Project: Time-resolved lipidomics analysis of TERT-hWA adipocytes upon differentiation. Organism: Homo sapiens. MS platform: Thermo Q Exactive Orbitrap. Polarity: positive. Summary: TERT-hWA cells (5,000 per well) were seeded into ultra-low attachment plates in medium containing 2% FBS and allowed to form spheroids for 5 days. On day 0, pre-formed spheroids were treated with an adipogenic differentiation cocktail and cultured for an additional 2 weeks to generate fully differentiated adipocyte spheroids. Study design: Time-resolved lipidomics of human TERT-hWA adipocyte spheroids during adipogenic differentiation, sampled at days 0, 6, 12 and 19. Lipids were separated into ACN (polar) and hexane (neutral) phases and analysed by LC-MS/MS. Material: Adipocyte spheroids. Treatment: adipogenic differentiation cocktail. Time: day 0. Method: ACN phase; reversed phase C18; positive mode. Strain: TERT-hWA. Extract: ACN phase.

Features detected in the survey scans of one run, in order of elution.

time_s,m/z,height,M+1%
1812,477.9059,5.7e4,-
1812,588.5529,5.2e4,-
1812,299.1848,4.7e4,-
1818,330.2641,7.1e4,-
1818,387.1361,5.6e4,-
1820,628.5002,1.1e5,-
1820,362.2274,5.6e4,-
1820,389.1122,5.4e4,-
1820,402.3581,5.3e4,-
1820,269.0746,5.1e4,-
1823,613.1838,6.0e4,-
1823,374.0635,5.4e4,-
1823,274.1714,5.2e4,-
1826,395.3566,1.3e5,-
1826,402.8248,7.7e4,-
1826,272.2225,7.3e4,-
1826,463.1316,6.9e4,-
1828,279.1210,7.6e4,-
1828,601.4721,5.9e4,-
1828,305.1721,5.6e4,-
1831,333.3001,1.2e5,-
1831,369.1890,1.2e5,-
1831,462.1472,8.9e4,-
1831,468.8727,6.1e4,-
1831,628.1937,5.5e4,-
1831,560.4239,4.9e4,-
1834,272.1496,1.6e5,-
1834,584.4741,1.6e5,-
1834,336.2020,1.3e5,-
1834,327.1785,1.1e5,-
1834,367.1732,9.8e4,-
1834,283.1902,8.0e4,-
1834,371.1014,5.6e4,-
1834,477.3333,5.6e4,-
1834,346.0320,5.5e4,-
1834,307.3042,5.5e4,-
1834,536.8035,5.3e4,-
1836,397.1840,9.0e4,-
1836,498.4007,7.5e4,-
1836,495.8345,7.4e4,-
1836,327.3820,6.4e4,-
1836,369.2978,6.0e4,-
1836,300.2170,6.0e4,-
1836,311.2947,5.4e4,-
1839,256.1758,9.1e4,-
1842,453.3986,9.5e4,-
1842,604.7909,5.6e4,-
1842,427.2462,5.5e4,-
1842,353.2303,5.2e4,-
1844,295.1156,1.2e5,-
1844,258.1704,7.6e4,-
1844,267.2686,6.4e4,-
1844,774.2745,5.9e4,-
1847,251.2006,1.4e5,-
1847,832.2418,7.0e4,-
1847,439.8725,6.8e4,-
1847,300.1138,6.2e4,-
1847,360.2378,5.3e4,-
1849,560.5218,6.2e4,-
1852,534.8634,1.4e5,-
1852,429.2616,1.3e5,-
1852,269.0745,6.1e4,-
1852,307.1520,6.1e4,-
1852,524.8348,5.5e4,-
1855,399.2500,7.2e4,-
1855,295.1900,7.0e4,-
1855,659.5146,4.6e4,-
1857,367.2102,5.9e4,-
1857,290.2774,4.9e4,-
1860,352.2482,1.4e5,-
1860,672.5264,6.2e4,-
1860,777.8130,5.4e4,-
1860,266.2328,4.8e4,-
1863,293.1730,1.4e5,-
1863,324.2749,1.3e5,-
1863,321.2406,7.8e4,-
1863,344.0351,6.4e4,-
1863,388.8597,5.2e4,-
1863,391.3112,5.2e4,-
1865,365.1938,6.5e4,-
1865,762.8214,5.6e4,-
1865,628.1936,5.2e4,-
1865,291.1941,4.6e4,-
1868,352.9833,1.0e5,-
1868,387.1361,5.9e4,-
1868,563.8221,5.8e4,-
1871,253.2164,9.2e4,-
1871,257.2114,5.4e4,-
1874,464.2935,9.2e4,-
1874,456.2304,6.0e4,-
1874,290.9526,6.0e4,-
1874,536.8034,5.8e4,-
1874,402.3582,5.6e4,-
1876,306.9435,1.3e5,-
1876,388.2547,7.9e4,-
1876,304.2125,5.5e4,-
1879,372.0663,6.2e4,-
1884,469.3936,1.1e5,-
1884,400.2975,7.9e4,-
1884,277.1780,6.6e4,-
1884,405.2638,4.8e4,-
1887,567.3219,1.5e5,-
1887,371.8850,6.0e4,-
1887,258.2068,5.6e4,-
1887,604.7907,5.0e4,-
1890,267.1580,1.3e5,-
1890,353.1939,6.4e4,-
1892,402.8249,7.0e4,-
1892,752.7915,6.4e4,-
1892,316.2121,6.1e4,-
1892,359.8592,5.8e4,-
1892,371.1014,5.7e4,-
1895,299.1470,1.7e5,-
1895,331.2235,1.0e5,-
1895,268.1757,9.6e4,-
1895,289.1776,6.6e4,-
1895,389.1122,6.3e4,-
1895,346.0319,5.9e4,-
1895,380.2285,5.8e4,-
1897,344.8661,1.4e5,-
1897,602.8507,1.1e5,-
1897,470.2464,1.0e5,-
1897,585.4771,5.2e4,-
1900,480.8413,1.3e5,-
1900,284.9936,1.3e5,-
1900,684.8041,8.4e4,-
1900,646.4598,5.9e4,-
1900,563.3705,5.6e4,-
1900,281.2109,5.4e4,-
1900,307.1520,5.2e4,-
1903,468.8156,6.4e4,-
1903,588.5530,6.3e4,-
1903,400.8848,6.2e4,-
1903,369.2978,5.4e4,-
1905,477.3332,6.1e4,-
1908,344.1048,1.3e5,-
1908,341.1945,9.4e4,-
1908,353.1575,8.3e4,-
1911,313.1623,1.6e5,-
1914,300.2021,1.5e5,-
1914,325.1994,9.1e4,-
1914,272.2225,6.5e4,-
1914,372.0664,5.6e4,-
1916,286.9076,1.2e5,-
1916,343.1732,1.1e5,-
1916,328.2485,6.4e4,-
1916,300.2169,6.1e4,-
1916,563.8223,5.2e4,-
1916,886.7685,4.8e4,-
1919,466.8756,1.6e5,-
1919,527.4356,1.4e5,-
1919,391.1076,1.4e5,-
1919,255.1958,1.2e5,-
1919,616.8164,9.2e4,-
1919,265.1050,7.2e4,-
1919,470.8125,6.3e4,-
1919,374.0635,5.6e4,-
1919,304.2123,4.7e4,-
1922,658.5109,1.3e5,-
1922,573.8510,1.2e5,-
1922,252.1890,1.0e5,-
1922,381.3412,7.1e4,-
1922,355.1733,6.9e4,-
1922,295.9427,6.3e4,-
1922,352.2341,6.1e4,-
1922,323.1826,5.5e4,-
1924,276.2174,6.9e4,-
1924,777.8126,6.8e4,-
1924,288.2172,6.4e4,-
1924,362.2273,5.8e4,-
1924,297.2056,5.2e4,-
1927,339.1418,1.3e5,-
1927,332.9994,1.2e5,-
1927,381.1890,1.0e5,-
1927,309.1677,9.1e4,-
1927,818.7815,8.1e4,-
1927,267.2687,6.4e4,-
1927,421.8891,6.1e4,-
1927,688.5215,5.4e4,-
1927,290.2775,4.8e4,-
1930,251.1264,1.4e5,-
1930,271.1533,1.1e5,-
1930,383.1688,9.8e4,-
1930,255.1212,9.3e4,-
1930,670.8382,8.2e4,-
1930,268.1992,6.1e4,-
1930,339.1783,6.1e4,-
1930,585.4499,6.0e4,-
1930,279.1940,5.5e4,-
1930,688.2014,5.3e4,-
1930,538.8007,5.2e4,-
1932,285.1312,1.6e5,-
1932,682.8071,1.4e5,-
1932,261.2428,1.3e5,-
1932,309.2839,6.3e4,-
1932,322.2957,4.8e4,-
1935,295.1519,1.3e5,-
1935,283.1156,1.1e5,-
1935,283.2261,8.4e4,-
1935,628.1940,6.2e4,-
